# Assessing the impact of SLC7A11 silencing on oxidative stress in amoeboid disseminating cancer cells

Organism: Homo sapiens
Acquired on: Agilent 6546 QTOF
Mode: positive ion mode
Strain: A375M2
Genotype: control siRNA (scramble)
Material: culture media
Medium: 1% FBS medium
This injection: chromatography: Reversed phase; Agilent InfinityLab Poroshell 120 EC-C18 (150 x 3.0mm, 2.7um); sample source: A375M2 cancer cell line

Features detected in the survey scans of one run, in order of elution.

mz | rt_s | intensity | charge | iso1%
117.056 | 555 | 7.6e3 | - | -
507.048 | 555 | 7.0e3 | - | -
657.210 | 555 | 6.0e3 | 1 | 39
1041.066 | 555 | 5.9e3 | 1 | 51
108.055 | 556 | 2.3e4 | - | -
162.090 | 556 | 2.0e4 | - | -
118.064 | 556 | 1.7e4 | - | -
422.138 | 556 | 1.3e4 | 1 | 34
558.982 | 556 | 1.2e4 | - | -
174.021 | 556 | 1.0e4 | - | -
471.350 | 556 | 9.7e3 | - | -
718.978 | 556 | 9.5e3 | - | -
202.106 | 556 | 9.4e3 | - | -
197.088 | 556 | 9.3e3 | - | -
133.051 | 556 | 9.3e3 | - | -
372.174 | 556 | 8.7e3 | - | -
527.047 | 556 | 8.1e3 | 1 | 41
233.126 | 556 | 7.3e3 | - | -
156.101 | 556 | 6.6e3 | - | -
116.048 | 556 | 6.3e3 | - | -
229.153 | 557 | 7.3e3 | - | -
664.095 | 558 | 1.1e4 | - | -
181.096 | 558 | 7.1e3 | - | -
145.068 | 559 | 6.1e3 | - | -
237.089 | 560 | 3.7e4 | 1 | 13
122.044 | 560 | 3.6e4 | - | -
395.920 | 560 | 2.6e4 | 1 | 12
347.050 | 560 | 2.4e4 | 1 | 16
281.079 | 560 | 1.8e4 | - | -
100.010 | 560 | 1.7e4 | - | -
331.072 | 560 | 1.7e4 | 1 | 35
120.989 | 560 | 1.6e4 | - | -
401.937 | 560 | 1.5e4 | - | -
128.001 | 560 | 1.5e4 | - | -
341.996 | 560 | 1.5e4 | - | -
538.977 | 560 | 1.4e4 | - | -
242.915 | 560 | 1.3e4 | - | -
468.126 | 560 | 1.3e4 | - | -
385.970 | 560 | 1.2e4 | - | -
506.071 | 560 | 1.1e4 | - | -
512.088 | 560 | 1.0e4 | - | -
363.978 | 560 | 1.0e4 | - | -
182.020 | 560 | 9.8e3 | - | -
523.005 | 560 | 9.6e3 | - | -
339.083 | 560 | 9.6e3 | - | -
544.993 | 560 | 9.4e3 | - | -
577.897 | 560 | 9.3e3 | - | -
343.986 | 560 | 8.5e3 | - | -
501.030 | 560 | 8.1e3 | - | -
204.002 | 560 | 7.6e3 | - | -
496.111 | 560 | 7.3e3 | - | -
407.954 | 560 | 7.2e3 | - | -
490.094 | 560 | 6.8e3 | - | -
155.153 | 560 | 6.7e3 | - | -
212.039 | 560 | 6.7e3 | - | -
287.082 | 560 | 6.2e3 | - | -
779.940 | 560 | 5.9e3 | - | -
227.137 | 560 | 5.8e3 | - | -
714.940 | 560 | 5.6e3 | - | -
331.085 | 560 | 5.6e3 | - | -
253.061 | 560 | 5.6e3 | - | -
353.066 | 561 | 3.2e4 | 1 | 18
309.102 | 561 | 1.9e4 | - | -
518.106 | 561 | 1.1e4 | - | -
144.038 | 561 | 9.4e3 | - | -
566.975 | 561 | 8.9e3 | - | -
555.916 | 561 | 8.5e3 | - | -
365.967 | 561 | 8.3e3 | - | -
124.060 | 561 | 8.3e3 | - | -
363.989 | 561 | 7.4e3 | - | -
571.882 | 561 | 7.2e3 | - | -
265.102 | 561 | 7.1e3 | - | -
736.915 | 561 | 6.3e3 | - | -
124.042 | 561 | 5.7e3 | - | -
555.910 | 562 | 5.8e3 | - | -
114.090 | 563 | 2.6e4 | - | -
316.209 | 563 | 2.3e4 | 1 | 18
117.930 | 563 | 1.0e4 | - | -
298.868 | 563 | 7.4e3 | - | -
406.169 | 565 | 1.7e4 | - | -
425.210 | 565 | 8.1e3 | - | -
301.083 | 565 | 5.7e3 | - | -
147.043 | 566 | 3.7e4 | 1 | 10
345.076 | 566 | 3.4e4 | - | -
243.086 | 566 | 2.9e4 | - | -
105.044 | 566 | 2.4e4 | - | -
558.982 | 566 | 1.5e4 | 1 | 17
249.155 | 566 | 1.4e4 | - | -
233.126 | 566 | 9.2e3 | - | -
591.051 | 566 | 8.3e3 | - | -
332.117 | 566 | 7.3e3 | - | -
734.945 | 566 | 7.0e3 | - | -
172.086 | 566 | 5.8e3 | - | -
146.059 | 567 | 2.1e4 | 1 | 15
543.015 | 567 | 1.6e4 | 1 | 24
322.135 | 567 | 1.4e4 | 1 | 17
120.051 | 567 | 9.4e3 | - | -
341.111 | 567 | 8.7e3 | - | -
263.140 | 567 | 8.5e3 | - | -
261.104 | 567 | 7.1e3 | - | -
865.101 | 567 | 7.0e3 | - | -
121.048 | 567 | 6.3e3 | - | -
811.247 | 567 | 5.9e3 | - | -
289.174 | 568 | 3.0e4 | - | -
108.055 | 568 | 2.3e4 | - | -
407.185 | 568 | 1.4e4 | - | -
117.056 | 568 | 1.0e4 | - | -
300.153 | 568 | 6.6e3 | - | -
202.105 | 568 | 6.1e3 | - | -
118.064 | 569 | 1.7e4 | 1 | 16
505.058 | 569 | 1.5e4 | 1 | 33
121.064 | 569 | 1.3e4 | - | -
657.207 | 569 | 1.3e4 | 1 | 33
375.100 | 569 | 1.1e4 | - | -
118.040 | 569 | 1.0e4 | - | -
391.078 | 569 | 9.1e3 | - | -
133.051 | 569 | 8.4e3 | - | -
374.911 | 569 | 7.7e3 | - | -
116.048 | 569 | 7.5e3 | - | -
681.021 | 569 | 6.3e3 | - | -
137.058 | 569 | 5.6e3 | - | -
651.192 | 570 | 3.3e4 | 1 | 35
827.155 | 570 | 2.5e4 | 1 | 34
106.064 | 570 | 2.4e4 | - | -
696.998 | 570 | 2.4e4 | 1 | 24
165.062 | 570 | 2.3e4 | 1 | 14
279.132 | 570 | 2.2e4 | 1 | 16
130.158 | 570 | 2.0e4 | - | -
251.100 | 570 | 1.9e4 | - | -
162.090 | 570 | 1.5e4 | 1 | 20
113.070 | 570 | 1.4e4 | - | -
291.093 | 570 | 1.2e4 | - | -
527.048 | 570 | 9.7e3 | - | -
957.312 | 570 | 9.6e3 | 1 | 56
849.131 | 570 | 9.2e3 | 1 | 46
298.116 | 570 | 9.1e3 | - | -
145.064 | 570 | 7.5e3 | - | -
785.138 | 570 | 6.0e3 | - | -
587.197 | 571 | 3.5e4 | 1 | 25
763.160 | 571 | 1.9e4 | 1 | 26
593.212 | 571 | 1.5e4 | - | -
696.532 | 571 | 1.4e4 | 1 | 36
571.221 | 571 | 1.4e4 | - | -
829.322 | 571 | 9.8e3 | 1 | 47
893.317 | 571 | 9.7e3 | 1 | 52
613.245 | 571 | 8.3e3 | - | -
152.069 | 571 | 6.9e3 | - | -
169.141 | 571 | 6.8e3 | - | -
609.179 | 571 | 5.9e3 | - | -
124.075 | 572 | 3.3e4 | - | -
141.065 | 572 | 3.0e4 | - | -
101.070 | 572 | 1.4e4 | - | -
290.100 | 572 | 1.4e4 | - | -
179.116 | 572 | 1.3e4 | - | -
144.101 | 572 | 1.2e4 | - | -
311.106 | 572 | 1.1e4 | 1 | 29
857.318 | 572 | 9.0e3 | 1 | 47
197.362 | 572 | 8.9e3 | - | -
572.223 | 572 | 8.2e3 | - | -
244.095 | 572 | 7.9e3 | - | -
619.169 | 572 | 7.7e3 | - | -
197.378 | 572 | 7.5e3 | - | -
615.196 | 572 | 7.1e3 | 1 | 33
795.130 | 572 | 6.8e3 | - | -
529.219 | 573 | 3.6e4 | 1 | 26
215.137 | 573 | 2.9e4 | - | -
155.080 | 573 | 2.2e4 | - | -
507.226 | 573 | 1.7e4 | 1 | 46
303.069 | 573 | 1.4e4 | - | -
699.165 | 573 | 1.4e4 | 1 | 32
453.205 | 573 | 1.3e4 | - | -
765.327 | 573 | 1.1e4 | - | -
545.185 | 573 | 1.0e4 | - | -
441.063 | 573 | 8.4e3 | - | -
115.086 | 573 | 8.4e3 | - | -
987.752 | 573 | 7.6e3 | - | -
721.145 | 573 | 7.5e3 | - | -
327.083 | 573 | 7.1e3 | - | -
432.277 | 573 | 6.9e3 | - | -
152.996 | 573 | 6.7e3 | - | -
195.111 | 573 | 6.5e3 | - | -
787.307 | 573 | 6.2e3 | - | -
443.052 | 573 | 6.0e3 | - | -
197.396 | 573 | 5.9e3 | - | -
551.202 | 574 | 3.4e4 | 1 | 29
169.096 | 574 | 3.1e4 | 1 | 16
555.175 | 574 | 2.9e4 | 1 | 26
110.059 | 574 | 2.3e4 | - | -
825.296 | 574 | 2.2e4 | 1 | 40
561.189 | 574 | 1.8e4 | 1 | 25
479.021 | 574 | 1.7e4 | - | -
731.138 | 574 | 1.5e4 | - | -
539.198 | 574 | 1.3e4 | 1 | 36
633.003 | 574 | 1.2e4 | - | -
797.299 | 574 | 9.0e3 | 1 | 48
815.308 | 574 | 9.0e3 | - | -
577.155 | 574 | 8.0e3 | - | -
654.982 | 574 | 7.7e3 | - | -
819.280 | 574 | 6.7e3 | - | -
162.049 | 574 | 6.6e3 | - | -
